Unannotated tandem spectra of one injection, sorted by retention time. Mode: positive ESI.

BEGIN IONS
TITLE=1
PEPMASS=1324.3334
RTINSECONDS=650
1149.589 4
627.284 6
537.328 7
481.227 7
467.211 11
463.214 4
431.189 16
417.173 4
413.181 7
378.254 7
377.252 29
363.236 9
323.161 4
322.157 19
321.154 100
309.207 4
308.141 4
307.138 23
303.143 8
290.132 5
289.127 14
272.122 8
271.118 32
253.107 12
245.104 5
239.091 5
218.182 6
217.180 30
200.173 9
199.169 32
END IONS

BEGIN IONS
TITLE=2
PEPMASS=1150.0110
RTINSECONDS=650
509.294 8
481.225 6
433.163 5
350.225 5
349.221 19
322.158 15
321.154 100
303.141 6
289.126 5
281.174 8
271.118 20
217.108 5
189.149 11
171.139 20
161.079 5
END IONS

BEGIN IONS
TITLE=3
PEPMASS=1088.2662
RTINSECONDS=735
991.650 14
990.648 38
989.642 33
497.333 15
496.327 41
495.323 100
493.308 12
451.333 7
414.251 10
401.247 8
375.228 9
361.216 15
309.183 20
307.166 8
303.210 8
301.193 13
295.169 16
285.164 9
283.170 8
261.163 9
249.165 12
247.149 9
245.131 8
237.163 10
235.148 11
233.133 8
223.148 12
221.132 9
209.133 12
207.116 11
201.165 7
199.149 10
197.132 8
195.115 10
185.132 7
177.091 10
END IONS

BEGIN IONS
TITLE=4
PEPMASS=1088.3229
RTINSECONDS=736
991.652 12
990.644 21
989.646 37
496.329 38
495.324 100
493.308 8
415.263 7
367.237 8
361.218 9
357.258 7
349.213 7
309.185 13
307.166 9
303.212 9
301.191 7
299.180 7
297.182 7
295.169 19
287.176 7
283.167 7
275.178 9
263.182 7
261.163 9
249.165 9
247.150 8
245.130 6
235.149 10
223.149 6
221.132 11
211.150 7
209.133 13
207.116 7
197.133 8
195.116 23
185.132 6
183.116 7
END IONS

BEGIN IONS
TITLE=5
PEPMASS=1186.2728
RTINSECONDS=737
991.655 10
990.650 26
989.644 24
497.329 11
496.327 44
495.325 100
493.308 9
403.261 8
401.249 6
382.263 6
381.257 8
373.213 7
361.214 7
341.226 8
329.226 8
309.183 18
307.168 9
301.196 6
295.169 11
291.209 6
281.154 7
269.153 6
263.180 6
249.163 12
247.149 7
235.148 9
223.148 8
221.131 7
211.147 7
209.132 7
207.116 9
203.107 6
199.147 6
195.117 11
185.134 6
181.103 7
END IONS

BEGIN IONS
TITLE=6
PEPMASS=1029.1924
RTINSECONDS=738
496.325 9
495.325 23
419.298 22
418.294 66
389.247 4
309.186 5
290.219 23
289.216 100
277.197 4
257.153 5
237.162 6
235.147 4
199.148 5
197.133 6
195.116 5
156.102 5
END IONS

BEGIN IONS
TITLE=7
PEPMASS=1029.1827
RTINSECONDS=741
541.467 6
536.313 6
496.328 9
495.326 23
435.304 5
419.297 19
418.294 72
371.277 6
309.186 6
307.168 7
295.169 10
290.218 26
289.216 100
273.164 6
269.154 6
251.176 5
249.160 6
237.163 6
235.148 10
233.131 5
225.162 7
223.147 11
221.131 5
205.119 6
195.115 7
183.116 5
171.113 5
156.103 17
END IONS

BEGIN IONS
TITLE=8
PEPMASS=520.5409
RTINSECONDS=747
503.333 7
502.328 33
495.329 6
337.274 25
258.111 19
184.073 100
181.028 7
END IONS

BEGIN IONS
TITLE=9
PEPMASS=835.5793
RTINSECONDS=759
577.515 5
576.503 4
420.301 4
419.298 10
418.294 31
290.219 24
289.216 100
161.133 6
156.104 4
END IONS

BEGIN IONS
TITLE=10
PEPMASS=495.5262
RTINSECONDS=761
418.295 63
415.259 29
401.246 39
382.269 41
341.227 35
301.194 35
299.179 35
295.169 31
289.195 41
287.180 37
277.196 30
273.160 43
263.178 32
261.163 53
259.147 31
249.163 54
247.148 54
246.140 31
245.132 36
237.163 53
236.152 41
235.148 100
234.138 48
233.131 50
223.148 57
221.131 86
219.116 34
211.149 35
209.132 94
207.116 54
197.132 30
195.118 39
183.117 37
181.101 32
171.118 33
169.101 36
END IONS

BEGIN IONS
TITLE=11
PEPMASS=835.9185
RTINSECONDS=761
419.297 9
418.294 23
290.220 23
289.216 100
156.103 7
END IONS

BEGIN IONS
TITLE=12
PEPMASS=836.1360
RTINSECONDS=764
578.510 4
575.500 6
419.298 8
418.292 29
291.222 4
290.221 20
289.216 100
263.202 5
195.138 6
156.102 8
END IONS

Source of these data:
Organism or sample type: Sorangium cellulosum
Instrument: maXis 4G
Preparation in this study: Culture extracts (pools of three biological replicates) and medium blank extracts; LC-MS on maXis 4G qTOF, auto-MS2 versus SPL-MS2 acquisition.
Study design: Method development for SPL-MS2, a data acquisition approach for LC-MS2 of myxobacterial extracts, compared with standard auto-MS2. Two Sorangium cellulosum strains were grown in several media, and extracts pooled from three biological replicates were measured in technical triplicate, together with medium blanks.
Sample: strain: So ce38; extract: culture extract; medium: H medium; method: auto-MS2
Dataset: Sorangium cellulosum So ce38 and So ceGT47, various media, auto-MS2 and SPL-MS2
